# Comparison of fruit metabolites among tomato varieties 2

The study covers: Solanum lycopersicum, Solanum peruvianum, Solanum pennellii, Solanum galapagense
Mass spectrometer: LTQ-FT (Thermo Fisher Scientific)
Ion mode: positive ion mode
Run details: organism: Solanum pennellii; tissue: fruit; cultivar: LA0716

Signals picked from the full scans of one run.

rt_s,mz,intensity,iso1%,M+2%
1853,235.181,4.1e5,-,-
1881,376.039,5.0e5,17,-
1881,810.414,2.5e5,-,-
1883,235.180,5.0e5,-,-
1888,318.300,2.1e6,18,2
1892,376.039,4.5e5,-,-
1895,376.038,5.4e5,15,2
1895,235.180,4.6e5,-,-
1926,376.039,4.6e5,-,-
1928,373.186,2.1e5,20,-
1934,376.039,5.1e5,-,-
1936,235.180,4.8e5,2,-
1949,376.039,5.1e5,16,109
1949,810.916,2.3e5,-,-
1951,235.181,5.0e5,-,-
1969,798.415,3.2e6,41,12
1969,373.187,8.2e5,15,-
1969,781.391,7.7e5,42,8
1969,819.348,5.2e5,32,7
1969,408.224,3.8e5,14,-
1969,609.287,3.4e5,33,-
1969,803.375,3.2e5,31,-
1969,303.145,2.7e5,11,-
1973,235.181,4.2e5,-,-
1977,378.035,5.2e5,14,-
1979,376.039,5.7e5,-,-
1979,235.180,5.2e5,13,-
1979,609.281,4.9e5,33,6
1990,376.038,5.0e5,16,-
1994,235.181,4.9e5,14,-
1996,376.039,5.0e5,16,-
2001,378.035,5.5e5,-,-
2003,408.224,2.8e5,12,-
2005,373.187,8.0e5,21,-
2005,819.345,2.4e5,-,-
2005,803.371,2.3e5,54,-
2008,819.353,3.9e5,34,5
2010,781.391,3.5e6,42,12
2010,798.418,2.7e6,39,11
2010,373.188,9.8e5,17,-
